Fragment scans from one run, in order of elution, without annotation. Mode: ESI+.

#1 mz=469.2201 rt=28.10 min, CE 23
m/z (Th),intensity
79.0484,3291
95.1128,2470
108.1183,3064
164.8268,2766
190.0188,2854
258.9973,2644
403.4902,3186
469.2196,9999

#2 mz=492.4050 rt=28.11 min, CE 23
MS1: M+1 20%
m/z (Th),intensity
83.0085,4577
136.1563,6088
162.9002,5102
173.8845,5141
175.0957,5463
202.0895,9999
229.7334,5107
264.0696,4914
310.3722,5234
432.3916,5288

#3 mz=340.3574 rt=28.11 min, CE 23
m/z (Th),intensity
56.9091,1230
62.9670,1039
79.0915,1087
117.0547,1426
117.8479,1229
170.7890,1401
320.2080,1260
340.3567,9999

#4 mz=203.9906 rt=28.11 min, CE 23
m/z (Th),intensity
65.0378,1786
87.9815,2348
153.1489,2127
201.0296,1739
203.9903,9999

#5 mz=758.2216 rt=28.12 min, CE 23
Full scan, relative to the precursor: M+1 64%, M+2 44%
m/z (Th),intensity
102.9528,554
149.0450,1490
159.0428,546
162.1413,531
167.0555,757
169.9019,506
174.0220,589
188.9031,633
221.0850,2340
225.0430,918
239.0951,2014
281.0510,5346
295.1031,1248
299.0616,9999
341.0189,2208
355.0702,3850
359.0297,3408
392.6886,607
415.0365,4824
429.0879,7118
503.1076,6323
504.0978,546
705.0436,570
758.2159,765

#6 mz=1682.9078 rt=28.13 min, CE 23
m/z (Th),intensity
151.1841,4812
154.2279,4709
195.5853,5156
202.0894,9999
234.2058,4848
251.4389,4768
270.9371,4938
677.7394,4892
687.4003,5180
728.6219,4772
829.3660,4604

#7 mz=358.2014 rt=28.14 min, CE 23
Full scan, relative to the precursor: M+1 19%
m/z (Th),intensity
81.9398,9062
105.0140,8764
113.1545,9096
133.0456,9999
139.0049,9486
292.8260,9398
302.3070,9071

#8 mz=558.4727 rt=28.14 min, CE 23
m/z (Th),intensity
82.1021,9296
88.9783,8700
164.1552,8656
200.0615,8158
322.9787,7948
354.3417,9999
443.5388,8739
492.1449,8422

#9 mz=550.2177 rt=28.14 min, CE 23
m/z (Th),intensity
75.0183,9179
78.8947,8671
104.0693,9999
463.7271,9672
470.8076,9613

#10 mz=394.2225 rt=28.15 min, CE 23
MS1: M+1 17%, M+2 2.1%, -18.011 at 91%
m/z (Th),intensity
79.0392,6752
88.9783,6933
157.0297,6220
228.9696,9999
301.7534,8017
332.8963,6923
345.6826,6659

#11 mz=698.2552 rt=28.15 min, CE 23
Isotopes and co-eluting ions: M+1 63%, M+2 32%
m/z (Th),intensity
169.0449,4646
217.0583,5429
228.9619,9999
228.9744,5463
242.7289,6533
295.1034,8368
316.3633,5571
392.1342,6479
576.3924,5175
590.5295,5327
643.2075,5727

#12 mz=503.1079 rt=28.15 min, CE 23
m/z (Th),intensity
65.9664,3217
114.0405,3137
124.8287,3388
149.0448,5795
165.2124,2883
281.0504,4553
299.0612,9999
390.1553,3342
393.7054,3217
415.0357,8881
490.7314,3115

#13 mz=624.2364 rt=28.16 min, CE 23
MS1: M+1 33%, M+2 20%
m/z (Th),intensity
166.8053,9999
322.7029,9979
446.4696,9023
500.3212,9877
511.0786,8969
546.0740,8573

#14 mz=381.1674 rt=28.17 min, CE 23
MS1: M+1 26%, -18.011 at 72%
m/z (Th),intensity
90.9363,479
99.0625,438
121.1297,401
202.0896,910
228.9644,760
367.9411,412
381.1675,9999

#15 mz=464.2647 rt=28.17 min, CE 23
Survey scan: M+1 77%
m/z (Th),intensity
66.0196,5244
92.9441,4377
152.1855,6083
202.0895,9999
279.9419,4191
323.2430,4716

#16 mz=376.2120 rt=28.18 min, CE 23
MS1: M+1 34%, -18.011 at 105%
m/z (Th),intensity
128.0353,6659
134.0374,6938
250.1310,7382
320.2822,7758
376.2131,9999

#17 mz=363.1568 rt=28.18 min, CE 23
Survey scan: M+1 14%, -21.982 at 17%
m/z (Th),intensity
53.9051,1045
81.9811,1280
88.9784,1604
189.1639,1367
309.3153,1232
363.1567,9999

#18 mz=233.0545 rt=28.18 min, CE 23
m/z (Th),intensity
88.9783,2379
124.0230,1164
146.9517,1085
167.1547,1152
202.0776,5815
225.2730,1146
228.1263,1098
233.0546,9999

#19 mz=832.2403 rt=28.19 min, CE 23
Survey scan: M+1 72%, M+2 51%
m/z (Th),intensity
202.0775,7021
203.0832,1100
221.0844,1799
225.0421,1186
239.0950,2359
281.0509,1684
293.7618,973
299.0626,4013
355.0696,9999
355.0936,1247
359.0284,1894
415.0364,1885
429.0881,2103
503.1063,956
531.4977,1048
554.8735,1107
776.7934,1089

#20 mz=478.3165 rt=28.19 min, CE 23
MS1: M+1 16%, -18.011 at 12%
m/z (Th),intensity
54.4636,1328
67.8234,1324
76.8461,1459
81.7910,1570
96.4748,1431
103.7895,1360
107.6446,1704
121.2142,1420
202.0778,9999
294.4182,1432

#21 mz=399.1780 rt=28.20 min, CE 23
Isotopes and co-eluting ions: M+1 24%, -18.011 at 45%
m/z (Th),intensity
52.6413,160
52.8181,175
56.2811,160
84.0580,171
87.5480,173
98.6142,178
150.7707,165
202.0781,983
399.1776,9999

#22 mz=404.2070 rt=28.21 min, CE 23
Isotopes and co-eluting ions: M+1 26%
m/z (Th),intensity
71.0206,1581
90.9322,1562
112.8914,1659
202.0776,9999

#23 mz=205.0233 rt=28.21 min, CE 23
m/z (Th),intensity
58.9600,805
59.9069,747
88.9782,1163
106.0849,801
150.1507,976
202.0777,5546
205.0232,9999

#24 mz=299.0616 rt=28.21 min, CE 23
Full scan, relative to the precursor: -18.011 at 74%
m/z (Th),intensity
80.9473,1786
97.1204,1980
113.0714,1798
202.0777,9999

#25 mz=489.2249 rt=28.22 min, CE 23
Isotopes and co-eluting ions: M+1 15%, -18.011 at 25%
m/z (Th),intensity
96.9416,817
111.9736,607
139.9743,573
156.9709,616
202.0776,3525
444.5078,640
489.2253,9999

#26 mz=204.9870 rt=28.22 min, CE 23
m/z (Th),intensity
46.0628,1248
53.0250,1135
59.0908,1028
61.9915,1252
80.9222,1103
88.9783,1999
108.0703,1189
171.1844,1153
202.0775,5454
204.9871,9999

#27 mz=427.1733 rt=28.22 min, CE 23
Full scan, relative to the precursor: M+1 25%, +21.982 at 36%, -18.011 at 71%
m/z (Th),intensity
60.9535,1930
64.0854,1863
99.0192,1887
181.1630,1853
193.1745,2081
202.0776,9999
219.1569,1924
228.9652,2734
230.0757,1996
407.6673,1716
427.1711,8300

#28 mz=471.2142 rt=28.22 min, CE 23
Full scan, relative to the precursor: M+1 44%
m/z (Th),intensity
70.0135,1557
74.0771,1976
88.9780,1665
94.0990,1448
175.0108,1627
202.0777,9999
471.2156,7231

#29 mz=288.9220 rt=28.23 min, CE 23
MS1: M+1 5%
m/z (Th),intensity
61.5103,7024
63.5045,7761
66.5891,6887
69.1995,7582
73.4166,7124
74.8784,7482
75.4316,7277
75.5178,7666
77.8138,6887
88.1606,6782
90.7940,9999
132.2237,8751
145.6239,7693
198.2407,7624
233.6916,8156

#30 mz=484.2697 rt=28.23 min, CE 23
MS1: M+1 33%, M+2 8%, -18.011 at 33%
m/z (Th),intensity
59.9058,4636
139.8879,4458
170.0962,4543
228.9654,9999
268.2430,4902
349.0226,4738
456.2754,4443
484.2740,9643

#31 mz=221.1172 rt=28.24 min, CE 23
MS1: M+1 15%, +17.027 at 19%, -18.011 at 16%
m/z (Th),intensity
90.9768,1621
118.9060,594
221.1172,9999

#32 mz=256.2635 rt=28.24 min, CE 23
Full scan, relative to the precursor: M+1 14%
m/z (Th),intensity
102.0911,52
256.2634,9999

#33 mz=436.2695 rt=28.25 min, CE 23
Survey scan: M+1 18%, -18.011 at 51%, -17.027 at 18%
m/z (Th),intensity
88.9783,8471
95.3526,8046
104.9654,7680
118.2764,7612
125.6894,8920
125.7458,7211
188.4614,7416
210.1544,9999

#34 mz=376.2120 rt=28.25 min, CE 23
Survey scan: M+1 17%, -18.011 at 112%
m/z (Th),intensity
62.9795,9237
88.9781,9774
101.0644,9999
111.1084,9662
298.2903,9813
300.9016,8476

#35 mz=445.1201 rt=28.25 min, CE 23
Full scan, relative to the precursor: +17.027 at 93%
m/z (Th),intensity
102.0192,7455
146.8351,7333
167.1060,7895
201.7710,9999
231.2815,8612
264.9846,8119

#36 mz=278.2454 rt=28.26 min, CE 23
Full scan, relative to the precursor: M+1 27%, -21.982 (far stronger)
m/z (Th),intensity
70.0596,4436
100.3543,4995
103.6765,4689
104.3521,4763
106.3240,4751
202.0896,9999
242.3235,4226

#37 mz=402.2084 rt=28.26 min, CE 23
m/z (Th),intensity
54.3912,9999
64.8751,7817
70.5398,7812
78.6223,7470
81.8052,9506
104.5099,7987
104.8219,8749
132.9886,9062
139.3776,8983
201.1920,9037
228.9703,8647

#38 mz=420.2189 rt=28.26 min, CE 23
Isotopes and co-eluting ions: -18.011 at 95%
m/z (Th),intensity
63.0931,9936
157.9290,9374
205.2091,9999
212.2247,8617
307.9254,9877

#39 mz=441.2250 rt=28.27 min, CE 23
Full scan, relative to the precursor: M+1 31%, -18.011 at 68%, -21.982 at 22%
m/z (Th),intensity
55.0658,392
60.9220,324
88.8923,309
90.8743,342
120.1041,377
124.9313,401
128.1264,328
149.8317,337
344.1025,332
352.8214,340
377.0795,410
441.2245,9999

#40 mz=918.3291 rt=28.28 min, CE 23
m/z (Th),intensity
187.0101,8368
372.6931,9999

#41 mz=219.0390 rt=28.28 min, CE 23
m/z (Th),intensity
62.0437,1279
106.9028,1361
202.0895,2939
219.0381,9999

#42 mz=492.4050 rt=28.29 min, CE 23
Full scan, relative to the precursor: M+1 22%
m/z (Th),intensity
202.0893,9999
292.0121,4895
327.5748,5844
389.8062,6103

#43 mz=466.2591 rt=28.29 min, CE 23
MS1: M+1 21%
m/z (Th),intensity
65.0320,9535
91.0530,9999
96.9620,7333
135.9551,7880
165.8582,7948
203.0974,7280
204.8186,8149
231.2481,7904
296.2952,7861
367.0633,8852

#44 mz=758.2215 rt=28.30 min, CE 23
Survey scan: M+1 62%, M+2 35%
m/z (Th),intensity
147.1393,607
149.0453,929
164.9209,637
221.0842,1218
225.0431,909
228.9639,699
239.0953,1686
265.0469,534
266.1594,582
281.0508,3559
295.1041,555
299.0615,9999
322.7458,597
341.0185,1493
355.0697,4062
359.0291,3750
415.0356,4633
429.0883,5502
441.4872,600
456.4431,549
503.1073,5307
758.2181,1080

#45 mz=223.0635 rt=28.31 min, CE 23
m/z (Th),intensity
54.8312,3059
54.8522,3618
56.6489,2829
67.2991,3012
69.9229,3095
72.2354,3303
73.7319,3054
75.5020,3093
76.7610,3120
124.4973,3254
125.0265,3899
141.2524,2854
223.0637,9999

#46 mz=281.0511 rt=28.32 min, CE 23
m/z (Th),intensity
76.1027,3191
194.9378,3227
202.0896,7446
281.0512,9999

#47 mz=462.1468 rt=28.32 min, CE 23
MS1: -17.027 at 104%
m/z (Th),intensity
50.0758,7265
107.0651,7338
201.0712,9999
275.1775,7939
335.1015,6972

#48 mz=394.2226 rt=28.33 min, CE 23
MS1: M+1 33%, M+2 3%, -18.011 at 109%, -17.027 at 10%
m/z (Th),intensity
77.0971,3947
111.8520,4179
119.1503,4025
120.8753,3703
170.8765,3610
228.9655,9999

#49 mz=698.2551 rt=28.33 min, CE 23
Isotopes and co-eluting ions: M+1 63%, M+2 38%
m/z (Th),intensity
82.0636,6694
88.9781,9999
115.1292,6088
160.0546,6240
220.2151,6332
228.9635,8202
448.9451,6728
452.8071,5956

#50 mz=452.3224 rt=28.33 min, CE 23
m/z (Th),intensity
63.9195,2171
73.9948,2163
78.0223,2213
88.9784,2973
89.0176,1981
94.9773,2688
116.9585,2386
124.9900,2126
202.0895,4609
228.9629,9999
238.9166,2452

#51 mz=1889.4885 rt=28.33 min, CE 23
m/z (Th),intensity
230.3516,7729
386.9146,7367
545.2938,6298
645.7213,9999
1216.0663,7729

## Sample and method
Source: Homo sapiens
Mass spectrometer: Thermo Orbitrap Exploris 240
Run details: treatment: HCMV infection (TB40/E-GFP); time: 72 hours post infection; strain: HFF-hTERT fibroblasts; material: cultured fibroblast cells; chromatography: Reversed phase; Phenomenex Kinetex C18 (100 x 2.1mm,2.6um)
Study: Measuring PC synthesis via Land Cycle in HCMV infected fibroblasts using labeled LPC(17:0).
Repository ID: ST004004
